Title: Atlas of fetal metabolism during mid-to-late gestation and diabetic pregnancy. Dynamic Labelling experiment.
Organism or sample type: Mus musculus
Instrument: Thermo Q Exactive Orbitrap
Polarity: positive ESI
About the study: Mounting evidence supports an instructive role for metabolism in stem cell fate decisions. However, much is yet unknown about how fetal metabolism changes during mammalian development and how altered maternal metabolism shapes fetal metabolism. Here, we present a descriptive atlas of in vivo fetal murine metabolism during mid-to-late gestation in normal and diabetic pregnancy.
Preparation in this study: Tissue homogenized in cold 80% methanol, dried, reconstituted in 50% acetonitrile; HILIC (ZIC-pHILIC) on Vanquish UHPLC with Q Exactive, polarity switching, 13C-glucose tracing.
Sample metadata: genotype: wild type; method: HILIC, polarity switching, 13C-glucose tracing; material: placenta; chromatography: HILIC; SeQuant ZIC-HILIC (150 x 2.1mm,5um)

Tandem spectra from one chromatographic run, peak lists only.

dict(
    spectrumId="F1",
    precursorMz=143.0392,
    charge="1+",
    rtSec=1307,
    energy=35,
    mass_to_charge=[97.008,102.013,120.024,143.039],
    int=[0.178,0.079,1.000,0.719]
)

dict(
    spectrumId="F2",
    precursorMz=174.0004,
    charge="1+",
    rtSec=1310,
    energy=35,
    mass_to_charge=[58.957,68.079,73.938,139.185,174.000],
    int=[0.180,0.176,0.190,0.192,1.000]
)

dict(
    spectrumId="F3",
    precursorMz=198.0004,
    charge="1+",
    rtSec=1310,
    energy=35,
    mass_to_charge=[53.102,89.413,142.043,174.985,195.479,198.000],
    int=[0.055,0.057,0.057,0.946,0.062,1.000]
)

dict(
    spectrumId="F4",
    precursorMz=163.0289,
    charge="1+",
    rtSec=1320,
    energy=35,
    mass_to_charge=[59.049,77.891,83.958,140.013,145.019,163.028],
    int=[0.201,0.204,0.194,0.492,0.360,1.000]
)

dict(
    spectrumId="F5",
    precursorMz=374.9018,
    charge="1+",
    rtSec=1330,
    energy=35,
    mass_to_charge=[54.509,91.626,102.826,105.182,118.618,128.904,165.659,225.466,258.304,258.770,304.433,310.473],
    int=[0.686,0.871,0.958,0.827,0.784,0.958,0.781,0.841,0.917,1.000,1.000,0.847]
)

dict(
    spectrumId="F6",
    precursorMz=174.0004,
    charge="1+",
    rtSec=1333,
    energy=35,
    mass_to_charge=[87.958,99.949,133.168,155.989,174.001],
    int=[0.164,0.200,0.183,0.211,1.000]
)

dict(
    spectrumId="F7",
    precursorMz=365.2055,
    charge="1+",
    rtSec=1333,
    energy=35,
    mass_to_charge=[86.076,103.039,125.983,193.133],
    int=[0.055,0.088,0.052,1.000]
)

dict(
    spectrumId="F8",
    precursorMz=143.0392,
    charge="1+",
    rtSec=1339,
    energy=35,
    mass_to_charge=[78.997,97.008,102.013,120.024,143.039],
    int=[0.034,0.146,0.079,1.000,0.689]
)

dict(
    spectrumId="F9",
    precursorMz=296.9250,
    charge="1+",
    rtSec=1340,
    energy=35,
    mass_to_charge=[115.891,245.016,278.915,296.925],
    int=[0.083,0.092,1.000,0.220]
)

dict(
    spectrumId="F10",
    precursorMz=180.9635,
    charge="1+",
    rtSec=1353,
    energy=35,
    mass_to_charge=[52.922,78.880,114.953,180.964],
    int=[0.040,0.044,0.049,1.000]
)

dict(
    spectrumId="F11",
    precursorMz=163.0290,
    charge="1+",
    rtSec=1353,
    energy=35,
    mass_to_charge=[60.915,66.931,102.128,140.013,143.039,145.018,163.029],
    int=[0.179,0.181,0.201,0.553,0.392,0.358,1.000]
)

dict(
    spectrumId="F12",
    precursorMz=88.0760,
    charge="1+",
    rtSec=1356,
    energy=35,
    mass_to_charge=[50.039,70.066,79.012,88.076],
    int=[0.009,0.231,0.010,1.000]
)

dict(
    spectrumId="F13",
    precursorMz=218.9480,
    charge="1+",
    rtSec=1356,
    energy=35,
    mass_to_charge=[76.110,140.132,218.948],
    int=[0.130,0.145,1.000]
)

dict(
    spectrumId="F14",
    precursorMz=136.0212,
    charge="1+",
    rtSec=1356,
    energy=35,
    mass_to_charge=[79.871,83.996,85.950,91.055,136.021],
    int=[0.039,0.042,0.039,0.047,1.000]
)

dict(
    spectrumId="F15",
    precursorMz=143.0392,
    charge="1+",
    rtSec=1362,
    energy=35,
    mass_to_charge=[97.008,102.013,120.024,143.039],
    int=[0.154,0.060,1.000,0.700]
)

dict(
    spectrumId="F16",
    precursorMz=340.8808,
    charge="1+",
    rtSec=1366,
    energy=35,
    mass_to_charge=[128.953,234.917],
    int=[1.000,0.025]
)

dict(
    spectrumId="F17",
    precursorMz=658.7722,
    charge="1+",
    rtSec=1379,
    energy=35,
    mass_to_charge=[89.395,91.237,100.450,128.953,155.624,384.767,457.830],
    int=[0.094,0.141,0.104,1.000,0.128,0.120,0.149]
)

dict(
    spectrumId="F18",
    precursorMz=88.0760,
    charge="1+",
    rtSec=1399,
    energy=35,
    mass_to_charge=[70.066,84.098,88.076],
    int=[0.220,0.007,1.000]
)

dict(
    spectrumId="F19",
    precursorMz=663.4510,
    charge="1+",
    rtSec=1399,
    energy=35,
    mass_to_charge=[55.029,57.071,83.028,136.061,327.079,383.140,439.203,495.265,495.328,495.339,551.328],
    int=[0.046,0.058,0.023,0.032,0.103,0.490,0.929,1.000,0.024,0.041,0.044]
)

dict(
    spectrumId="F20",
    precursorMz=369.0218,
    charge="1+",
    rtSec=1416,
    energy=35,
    mass_to_charge=[72.066,137.906,154.077,157.848,196.935,198.964,214.945,255.973,274.980,316.007,324.325,369.024],
    int=[0.075,0.099,0.423,0.077,0.189,0.090,0.135,0.100,0.178,0.142,0.404,1.000]
)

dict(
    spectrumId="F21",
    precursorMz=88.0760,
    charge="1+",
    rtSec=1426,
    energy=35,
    mass_to_charge=[70.066,88.076],
    int=[0.229,1.000]
)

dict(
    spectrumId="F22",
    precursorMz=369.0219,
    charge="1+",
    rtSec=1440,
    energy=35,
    mass_to_charge=[137.906,154.077,196.934,214.945,232.954,255.972,272.964,274.982,276.155,316.007,324.327,363.021,369.022],
    int=[0.084,0.565,0.108,0.098,0.053,0.151,0.054,0.182,0.055,0.088,0.138,0.044,1.000]
)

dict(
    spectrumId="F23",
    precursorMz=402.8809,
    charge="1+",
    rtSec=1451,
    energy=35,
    mass_to_charge=[85.053,96.041,128.953,224.120,234.917,244.089,355.156],
    int=[0.049,0.046,1.000,0.045,0.071,0.059,0.059]
)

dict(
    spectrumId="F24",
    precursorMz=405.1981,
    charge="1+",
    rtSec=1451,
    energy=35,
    mass_to_charge=[64.165,65.336,65.410,72.278,91.237,93.625,95.600,97.804,335.158,340.379,405.201],
    int=[0.192,0.190,0.171,0.169,0.234,0.167,0.176,0.164,0.383,0.216,1.000]
)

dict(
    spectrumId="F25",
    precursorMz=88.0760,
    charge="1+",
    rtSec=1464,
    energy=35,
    mass_to_charge=[51.034,70.066,88.076],
    int=[0.010,0.252,1.000]
)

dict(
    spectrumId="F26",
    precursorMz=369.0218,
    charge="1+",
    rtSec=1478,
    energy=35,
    mass_to_charge=[154.078,171.036,214.945,324.324,369.024],
    int=[0.532,0.147,0.232,0.178,1.000]
)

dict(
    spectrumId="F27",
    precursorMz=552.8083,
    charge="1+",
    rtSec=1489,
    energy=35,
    mass_to_charge=[91.234,91.239,99.708,128.953,135.486,182.221,272.349],
    int=[0.035,0.020,0.023,1.000,0.021,0.020,0.030]
)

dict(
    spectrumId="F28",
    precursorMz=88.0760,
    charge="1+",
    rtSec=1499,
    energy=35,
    mass_to_charge=[70.066,88.076],
    int=[0.233,1.000]
)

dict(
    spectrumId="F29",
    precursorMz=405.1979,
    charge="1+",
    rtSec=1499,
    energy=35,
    mass_to_charge=[50.018,335.158,360.794,405.199],
    int=[0.115,0.406,0.179,1.000]
)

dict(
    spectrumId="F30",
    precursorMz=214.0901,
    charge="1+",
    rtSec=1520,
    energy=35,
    mass_to_charge=[52.013,72.081,90.092,125.007,214.090],
    int=[0.041,0.082,0.163,0.090,1.000]
)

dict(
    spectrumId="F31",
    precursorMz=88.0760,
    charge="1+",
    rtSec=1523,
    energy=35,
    mass_to_charge=[63.936,70.066,88.076],
    int=[0.010,0.244,1.000]
)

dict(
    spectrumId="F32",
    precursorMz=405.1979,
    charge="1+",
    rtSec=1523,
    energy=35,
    mass_to_charge=[170.171,261.073,335.157,374.809,405.199],
    int=[0.176,0.198,0.384,0.178,1.000]
)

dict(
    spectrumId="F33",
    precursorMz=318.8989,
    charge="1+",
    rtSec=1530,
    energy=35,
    mass_to_charge=[59.015,71.522,91.235,123.576,128.953,208.919,293.567],
    int=[0.030,0.030,0.043,0.034,1.000,0.040,0.035]
)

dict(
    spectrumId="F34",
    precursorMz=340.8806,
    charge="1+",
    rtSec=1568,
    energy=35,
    mass_to_charge=[128.953,234.917],
    int=[1.000,0.031]
)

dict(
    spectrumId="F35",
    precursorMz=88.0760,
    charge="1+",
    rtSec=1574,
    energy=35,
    mass_to_charge=[70.066,88.076],
    int=[0.216,1.000]
)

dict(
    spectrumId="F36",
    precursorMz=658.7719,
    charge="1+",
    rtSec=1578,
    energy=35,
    mass_to_charge=[53.913,98.118,128.953,160.078,407.077,411.046,466.452,482.517],
    int=[0.034,0.044,1.000,0.049,0.053,0.053,0.060,0.052]
)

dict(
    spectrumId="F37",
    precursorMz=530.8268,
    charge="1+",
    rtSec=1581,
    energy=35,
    mass_to_charge=[100.863,128.953,223.784,223.806,310.742,323.780,340.881,446.846,510.117],
    int=[0.042,1.000,0.068,0.051,0.056,0.053,0.107,0.186,0.056]
)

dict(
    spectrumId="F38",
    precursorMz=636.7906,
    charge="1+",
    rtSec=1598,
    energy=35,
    mass_to_charge=[80.112,82.110,117.032,128.954,166.202,573.267,581.853],
    int=[0.045,0.049,0.052,1.000,0.053,0.065,0.059]
)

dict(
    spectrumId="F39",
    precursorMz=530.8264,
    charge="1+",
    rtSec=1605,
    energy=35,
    mass_to_charge=[58.009,86.994,128.953,340.881,446.846],
    int=[0.040,0.037,1.000,0.145,0.120]
)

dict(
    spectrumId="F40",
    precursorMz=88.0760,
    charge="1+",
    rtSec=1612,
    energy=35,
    mass_to_charge=[70.066,88.076],
    int=[0.265,1.000]
)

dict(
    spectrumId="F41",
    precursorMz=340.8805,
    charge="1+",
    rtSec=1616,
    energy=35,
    mass_to_charge=[128.953,234.917],
    int=[1.000,0.021]
)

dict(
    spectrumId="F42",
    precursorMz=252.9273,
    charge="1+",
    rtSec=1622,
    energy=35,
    mass_to_charge=[128.953,212.033],
    int=[1.000,0.061]
)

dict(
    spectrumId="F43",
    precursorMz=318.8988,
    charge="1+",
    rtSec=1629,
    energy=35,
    mass_to_charge=[68.516,69.584,85.179,91.235,128.953,205.015,234.917],
    int=[0.020,0.020,0.020,0.029,1.000,0.030,0.046]
)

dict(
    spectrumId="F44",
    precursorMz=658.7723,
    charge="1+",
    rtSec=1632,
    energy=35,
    mass_to_charge=[67.993,68.006,76.101,128.953,175.193,314.378],
    int=[0.035,0.032,0.035,1.000,0.045,0.046]
)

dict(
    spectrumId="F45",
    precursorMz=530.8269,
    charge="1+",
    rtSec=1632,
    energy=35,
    mass_to_charge=[90.067,128.953,146.931,340.882,400.725,446.848,455.371,467.864,493.465,500.381,501.374],
    int=[0.041,1.000,0.048,0.125,0.047,0.219,0.047,0.052,0.046,0.054,0.058]
)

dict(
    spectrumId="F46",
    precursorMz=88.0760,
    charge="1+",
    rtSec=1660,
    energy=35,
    mass_to_charge=[50.889,70.066,88.076],
    int=[0.012,0.281,1.000]
)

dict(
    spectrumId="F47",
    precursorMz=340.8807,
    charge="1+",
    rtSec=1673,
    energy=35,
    mass_to_charge=[128.953,234.917],
    int=[1.000,0.026]
)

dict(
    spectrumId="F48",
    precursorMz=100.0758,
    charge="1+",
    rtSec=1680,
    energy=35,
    mass_to_charge=[58.029,83.086,100.076],
    int=[0.044,0.127,1.000]
)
